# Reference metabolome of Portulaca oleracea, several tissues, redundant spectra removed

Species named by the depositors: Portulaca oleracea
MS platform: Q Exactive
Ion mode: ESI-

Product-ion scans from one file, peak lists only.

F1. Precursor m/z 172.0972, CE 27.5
(58.0284,2)
(67.0176,10)
(69.0332,3)
(71.0124,3)
(73.0282,11)
(81.0332,2)
(83.0490,5)
(85.0282,2)
(93.0333,58)
(99.0077,4)
(99.0440,3)
(111.0441,11)
(111.0804,2)
(128.1071,7)
(130.0863,100)
(131.0898,5)
(137.0234,6)
(145.0288,3)
(155.0340,3)
(172.0967,16)

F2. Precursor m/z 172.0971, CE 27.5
(57.0332,2)
(59.0124,2)
(60.9917,2)
(67.0176,14)
(69.0333,4)
(71.0125,5)
(73.0281,14)
(81.0333,3)
(83.0489,7)
(85.0282,4)
(93.0334,76)
(99.0075,4)
(99.0441,4)
(111.0074,3)
(111.0440,14)
(111.0804,4)
(128.1070,2)
(130.0863,100)
(131.0898,4)
(137.0233,7)
(145.0285,3)
(146.0350,2)
(155.0341,3)
(172.0965,12)

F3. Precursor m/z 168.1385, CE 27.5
(58.0285,100)
(125.0233,10)
(168.1382,7)

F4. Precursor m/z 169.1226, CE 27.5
(57.0332,2)
(59.0125,2)
(65.0020,2)
(66.0335,2)
(69.0331,3)
(71.0125,1)
(81.0333,1)
(85.0283,1)
(96.9590,1)
(97.0283,4)
(97.0646,2)
(98.0236,2)
(107.0491,2)
(110.0236,4)
(115.0291,1)
(116.0243,1)
(123.0444,1)
(125.0234,20)
(125.0600,4)
(125.0960,4)
(125.9946,2)
(141.0185,1)
(142.0398,7)
(143.0352,2)
(151.0029,1)
(151.0393,1)
(153.9898,2)
(169.1225,100)

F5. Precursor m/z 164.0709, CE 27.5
(72.0078,47)
(93.0333,3)
(119.0490,3)
(120.0446,2)
(120.0527,2)
(121.0283,10)
(135.0443,3)
(137.0234,5)
(147.0442,100)
(148.0476,7)
(150.0312,3)
(164.0708,45)

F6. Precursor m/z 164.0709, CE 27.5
(72.0078,43)
(119.0492,3)
(120.0444,4)
(120.0527,3)
(121.0285,10)
(135.0441,2)
(137.0233,3)
(137.0347,3)
(147.0442,100)
(148.0477,9)
(150.0313,2)
(164.0708,50)

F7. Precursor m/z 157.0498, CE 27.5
(59.0125,2)
(71.0125,3)
(85.0283,2)
(99.0077,2)
(113.0597,100)
(114.0629,5)
(127.0025,10)
(130.0401,4)
(157.0503,20)

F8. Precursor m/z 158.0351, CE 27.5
(59.0124,1)
(65.0132,1)
(71.0125,2)
(73.0282,1)
(85.0281,1)
(87.0075,1)
(90.0088,1)
(95.0491,1)
(97.0646,7)
(99.0076,1)
(101.0232,1)
(111.0076,1)
(115.0290,1)
(115.0544,1)
(115.0753,4)
(129.0180,1)
(130.0650,1)
(131.0351,1)
(158.0350,100)

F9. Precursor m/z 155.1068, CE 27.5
(57.0332,1)
(58.0284,3)
(65.0131,2)
(71.0686,2)
(74.0234,2)
(81.0334,2)
(83.0126,3)
(83.0490,4)
(84.0080,1)
(84.0442,6)
(85.0285,3)
(89.0132,1)
(93.0333,17)
(95.0127,11)
(96.0079,5)
(101.0135,2)
(109.0283,1)
(111.0076,1)
(111.0440,5)
(113.0236,1)
(113.0347,2)
(114.0547,6)
(127.0027,2)
(128.0242,2)
(129.0448,2)
(137.0237,2)
(140.0105,3)
(155.1068,100)

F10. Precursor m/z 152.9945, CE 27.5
(78.9577,83)
(81.0332,2)
(96.9684,9)
(108.0205,7)
(109.0284,100)
(109.9998,3)
(110.0315,5)
(123.0440,3)
(125.0236,3)
(137.9948,3)
(150.9792,3)
(152.9949,70)

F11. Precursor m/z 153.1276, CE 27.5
(81.0332,4)
(97.0646,7)
(99.0802,2)
(108.0205,7)
(109.0284,100)
(109.9998,5)
(110.0315,5)
(123.0442,2)
(125.0232,4)
(137.9949,6)
(153.1276,18)

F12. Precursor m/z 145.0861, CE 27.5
(65.0132,3)
(77.0132,3)
(91.0291,2)
(97.0646,6)
(99.0803,100)
(100.0837,5)
(101.0594,2)
(102.0550,3)
(118.0288,4)
(118.0400,10)
(119.0240,4)
(127.0753,3)
(145.0861,35)

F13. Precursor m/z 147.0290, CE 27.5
(57.0332,23)
(85.0282,69)
(87.0075,100)
(92.0494,7)
(103.0391,7)
(129.0186,10)
(145.0096,7)
(147.0297,23)

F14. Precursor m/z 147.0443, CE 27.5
(57.0332,11)
(59.0124,20)
(64.0179,16)
(65.0132,91)
(65.9971,40)
(67.0287,25)
(68.0127,10)
(71.0124,43)
(72.9916,10)
(75.0074,17)
(79.0288,17)
(82.0400,9)
(85.0284,27)
(87.0074,24)
(90.0086,10)
(91.0287,17)
(92.0493,14)
(105.0446,36)
(106.0399,55)
(107.0235,12)
(118.0399,27)
(119.0240,10)
(119.0488,25)
(120.0193,40)
(120.0441,19)
(120.0553,18)
(121.0396,35)
(147.0438,100)

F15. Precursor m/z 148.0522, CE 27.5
(59.0125,6)
(64.0179,8)
(65.0020,5)
(65.0132,31)
(65.9972,17)
(67.0288,8)
(68.0128,4)
(71.0122,5)
(77.0383,7)
(79.0288,9)
(82.0284,4)
(89.0232,13)
(91.0287,5)
(93.0332,19)
(95.0125,9)
(95.0489,9)
(105.0330,7)
(105.0444,11)
(106.0400,40)
(107.0236,6)
(118.0400,5)
(120.0439,4)
(120.0550,5)
(121.0282,71)
(121.0394,14)
(122.0237,5)
(122.0351,5)
(148.0511,100)

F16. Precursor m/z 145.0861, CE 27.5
(65.0132,5)
(77.0131,3)
(83.0489,3)
(91.0290,2)
(97.0646,5)
(99.0803,100)
(100.0835,6)
(101.0591,2)
(102.0550,2)
(118.0288,4)
(118.0399,14)
(119.0241,6)
(127.0747,3)
(145.0860,37)

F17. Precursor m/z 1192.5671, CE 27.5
(99.0551,7)
(128.0343,21)
(135.0552,2)
(141.0664,2)
(143.0452,26)
(146.0447,2)
(153.0660,2)
(160.0064,8)
(167.0452,3)
(177.0329,3)
(179.0455,7)
(210.0876,7)
(254.0780,7)
(272.0887,15)
(288.0661,5)
(306.0763,100)
(307.0785,3)
(1192.5702,10)

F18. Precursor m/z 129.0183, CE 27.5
(57.0332,2)
(67.0175,4)
(71.0123,3)
(85.0282,100)
(86.0316,3)
(88.0391,5)
(129.0184,9)

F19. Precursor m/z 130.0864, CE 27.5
(55.0176,1)
(57.0333,9)
(69.0333,2)
(70.9791,2)
(71.0125,3)
(73.0281,7)
(85.0283,32)
(85.0646,3)
(87.0438,8)
(88.0392,2)
(113.0236,2)
(130.0863,100)

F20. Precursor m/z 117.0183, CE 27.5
(73.0282,100)
(74.0315,3)
(99.0076,9)
(117.0183,12)

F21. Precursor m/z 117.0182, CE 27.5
(73.0282,100)
(74.0315,3)
(99.0076,8)
(117.0183,11)

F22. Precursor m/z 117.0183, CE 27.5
(59.0124,3)
(71.0125,2)
(71.0490,2)
(73.0282,100)
(74.0316,3)
(99.0075,9)
(99.9248,4)
(117.0183,13)

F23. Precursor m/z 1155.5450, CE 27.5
(79.9560,6)
(80.9639,35)
(94.9796,10)
(122.9747,4)
(125.0234,2)
(134.9747,3)
(148.9904,4)
(152.9853,5)
(164.9854,8)
(206.9963,2)
(225.0069,16)
(299.0441,3)
(577.2682,100)
(578.2716,11)

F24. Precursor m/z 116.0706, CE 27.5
(73.0282,100)
(99.0077,8)
(116.0706,48)

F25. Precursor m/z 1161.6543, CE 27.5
(96.9684,2)
(152.9949,39)
(171.0055,11)
(227.0323,2)
(245.0428,53)
(253.2170,24)
(481.2569,100)
(482.2604,8)
(507.2729,2)

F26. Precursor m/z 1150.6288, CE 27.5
(140.0108,2)
(214.0479,3)
(277.2169,100)
(278.2203,6)
(474.2620,61)
(475.2657,5)

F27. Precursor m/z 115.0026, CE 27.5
(59.0124,2)
(71.0125,100)
(72.0158,3)
(115.0026,10)

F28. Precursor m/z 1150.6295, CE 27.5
(140.0107,7)
(152.9949,2)
(196.0373,11)
(214.0485,2)
(277.2171,83)
(278.2207,5)
(474.2623,100)
(475.2663,7)

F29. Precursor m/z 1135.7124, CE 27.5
(81.0333,3)
(83.0125,6)
(83.0489,8)
(101.0232,14)
(113.0233,5)
(149.0446,3)
(161.0446,5)
(221.0661,2)
(225.1604,10)
(451.3287,8)
(659.4871,3)
(677.4966,100)
(678.4995,14)

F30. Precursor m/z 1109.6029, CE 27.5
(78.9578,60)
(96.9684,6)
(152.9949,100)
(171.0057,4)
(431.2202,43)
(432.2243,3)

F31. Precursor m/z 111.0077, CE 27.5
(67.0176,60)
(68.0210,4)
(83.0126,2)
(111.0076,100)

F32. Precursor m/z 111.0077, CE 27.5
(67.0176,35)
(72.9831,9)
(83.0126,10)
(97.9037,11)
(111.0075,100)

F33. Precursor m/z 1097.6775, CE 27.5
(78.9577,5)
(242.0793,2)
(279.2327,100)
(280.2361,8)
(504.3092,83)
(505.3126,9)
(578.3470,3)

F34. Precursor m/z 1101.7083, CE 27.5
(78.9577,6)
(242.0793,2)
(281.2484,100)
(282.2518,7)
(506.3249,77)
(507.3287,7)
(580.3618,4)

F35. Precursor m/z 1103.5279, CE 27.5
(83.0126,3)
(85.0282,6)
(85.9997,1)
(87.0075,3)
(89.0232,6)
(95.0126,5)
(97.0283,1)
(99.0076,2)
(101.0232,10)
(111.0076,1)
(112.0156,1)
(113.0233,10)
(119.0338,2)
(131.0339,4)
(139.0026,1)
(143.0340,1)
(159.0287,1)
(161.0446,5)
(179.0553,2)
(221.0661,6)
(405.2794,1)
(421.3111,1)
(423.3355,1)
(439.3213,6)
(440.3261,1)
(441.3374,2)
(923.4651,1)
(1103.5269,100)

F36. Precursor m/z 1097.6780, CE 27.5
(78.9577,16)
(152.9947,4)
(168.0420,3)
(224.0690,8)
(279.2327,83)
(280.2364,6)
(504.3095,100)
(505.3124,10)
(578.3461,3)

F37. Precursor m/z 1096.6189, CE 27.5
(78.9578,14)
(152.9947,10)
(168.0417,3)
(174.9806,2)
(204.1174,3)
(242.0793,5)
(277.2170,86)
(278.2204,48)
(279.2226,14)
(280.2264,5)
(367.3955,3)
(502.2950,55)
(503.2982,46)
(504.2986,29)
(505.3032,11)
(531.3524,3)
(572.0781,3)
(579.3047,100)
(579.3964,5)
(580.3076,9)
(584.4052,3)
(628.5883,3)
(1080.1101,3)

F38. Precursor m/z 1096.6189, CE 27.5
(78.9578,14)
(152.9947,10)
(168.0417,3)
(174.9806,2)
(204.1174,3)
(242.0793,5)
(277.2170,86)
(278.2204,48)
(279.2226,14)
(280.2264,5)
(367.3955,3)
(502.2950,55)
(503.2982,46)
(504.2986,29)
(505.3032,11)
(531.3524,3)
(572.0781,3)
(579.3047,100)
(579.3964,5)
(580.3076,9)
(584.4052,3)
(628.5883,3)
(1080.1101,3)

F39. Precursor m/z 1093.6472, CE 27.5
(78.9577,17)
(80.9639,11)
(94.9796,3)
(152.9951,2)
(164.9854,2)
(168.0422,3)
(224.0688,8)
(225.0069,5)
(242.0796,2)
(277.2170,73)
(278.2205,5)
(502.2936,100)
(503.2969,9)
(576.3304,3)
(577.2681,33)

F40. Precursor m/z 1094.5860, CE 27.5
(78.9578,5)
(78.9846,3)
(79.9560,6)
(80.9639,33)
(94.9796,9)
(122.9748,3)
(134.9747,2)
(148.9904,3)
(152.9852,4)
(164.9854,7)
(206.9961,2)
(224.0688,2)
(225.0070,15)
(277.2172,19)
(278.2205,7)
(299.0439,2)
(502.2940,21)
(503.2975,14)
(577.2686,100)
(578.2718,10)

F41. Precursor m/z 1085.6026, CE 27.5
(78.9577,56)
(96.9684,6)
(152.9949,100)
(171.0056,4)
(431.2200,43)
(432.2233,3)

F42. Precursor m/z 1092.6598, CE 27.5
(78.9577,5)
(242.0795,3)
(277.2171,5)
(279.2327,100)
(280.2362,7)
(504.3095,77)
(505.3128,8)
(578.3462,4)

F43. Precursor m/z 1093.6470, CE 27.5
(78.9577,7)
(242.0794,3)
(277.2171,100)
(278.2205,7)
(502.2938,93)
(503.2971,9)
(576.3307,3)

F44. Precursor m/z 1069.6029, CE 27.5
(78.9577,7)
(242.0797,3)
(277.2171,100)
(278.2205,7)
(502.2939,96)
(503.2971,8)
(552.2860,4)

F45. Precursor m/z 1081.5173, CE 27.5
(78.9846,3)
(79.9560,6)
(80.9639,36)
(94.9797,10)
(106.9798,2)
(122.9747,4)
(125.0233,2)
(134.9746,3)
(148.9902,4)
(152.9854,5)
(164.9853,7)
(206.9965,2)
(225.0070,15)
(299.0436,3)
(577.2686,100)
(578.2721,10)

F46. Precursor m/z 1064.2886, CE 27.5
(89.0231,5)
(101.0232,11)
(113.0233,7)
(118.0287,8)
(125.0232,5)
(132.0206,23)
(133.0285,4)
(134.0363,27)
(146.0239,10)
(147.0318,10)
(148.0394,50)
(150.0551,28)
(160.0157,76)
(161.0237,11)
(161.0443,5)
(164.0344,15)
(175.0392,100)
(193.0500,27)
(194.0447,21)
(322.0717,5)
(340.0819,13)
(370.0929,7)
(559.1663,6)
(661.1982,13)
(680.2025,10)
(810.2463,56)
(811.2516,19)
(856.2504,21)

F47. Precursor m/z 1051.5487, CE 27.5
(72.9919,1)
(73.0283,4)
(75.0075,6)
(83.0126,3)
(85.0282,9)
(85.9996,1)
(87.0075,6)
(87.0438,1)
(89.0231,4)
(95.0125,3)
(97.0283,4)
(99.0076,7)
(101.0232,7)
(103.0388,1)
(113.0233,6)
(115.0389,2)
(119.0337,1)
(125.0235,5)
(131.0340,3)
(143.0340,4)
(145.0496,1)
(163.0608,2)
(205.0707,2)
(565.3878,1)
(635.4300,1)
(1033.5447,3)
(1034.5496,1)
(1051.5486,100)

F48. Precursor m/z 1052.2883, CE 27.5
(101.0232,13)
(117.0335,16)
(132.0208,14)
(133.0284,18)
(134.0363,19)
(145.0286,46)
(147.0324,8)
(148.0394,99)
(150.0551,100)
(160.0157,47)
(161.0237,31)
(161.0439,10)
(175.0392,45)
(177.0184,18)
(193.0501,18)
(194.0451,66)
(202.0498,9)
(209.0452,10)
(356.0789,10)
(634.1981,8)
(661.2000,11)
(662.1946,12)
(680.2037,73)
(681.2070,9)
(810.2460,21)
(826.2451,13)
(856.2510,51)
(857.2638,9)

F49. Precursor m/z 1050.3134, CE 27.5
(101.0233,6)
(132.0210,8)
(133.0286,8)
(134.0364,6)
(135.0440,4)
(136.0156,11)
(147.0316,5)
(148.0395,60)
(149.0475,10)
(150.0551,100)
(160.0157,36)
(161.0235,34)
(161.0445,4)
(175.0392,41)
(194.0451,80)
(326.1036,17)
(370.0940,12)
(680.2053,11)
(722.2145,38)
(723.2200,4)
(796.2303,4)
(856.2513,19)
(857.2544,4)
(874.2609,34)
(875.2619,5)
(898.2635,17)
(1032.3035,8)
(1050.3097,46)

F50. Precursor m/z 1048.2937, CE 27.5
(101.0233,5)
(109.0284,5)
(132.0210,3)
(133.0285,25)
(148.0394,45)
(149.0232,5)
(150.0551,83)
(160.0154,7)
(161.0235,66)
(164.0473,4)
(175.0025,6)
(175.0392,6)
(176.0101,6)
(190.0264,17)
(191.0337,5)
(194.0451,62)
(202.0500,18)
(205.0499,17)
(223.0609,4)
(246.0404,21)
(356.0773,35)
(680.2042,23)
(842.2363,4)
(856.2517,6)
(872.2411,5)
(886.2618,100)
(887.2656,12)
(1048.2904,9)

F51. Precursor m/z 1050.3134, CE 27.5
(101.0233,6)
(132.0210,8)
(133.0286,8)
(134.0364,6)
(135.0440,4)
(136.0156,11)
(147.0316,5)
(148.0395,60)
(149.0475,10)
(150.0551,100)
(160.0157,36)
(161.0235,34)
(161.0445,4)
(175.0392,41)
(194.0451,80)
(326.1036,17)
(370.0940,12)
(680.2053,11)
(722.2145,38)
(723.2200,4)
(796.2303,4)
(856.2513,19)
(857.2544,4)
(874.2609,34)
(875.2619,5)
(898.2635,17)
(1032.3035,8)
(1050.3097,46)
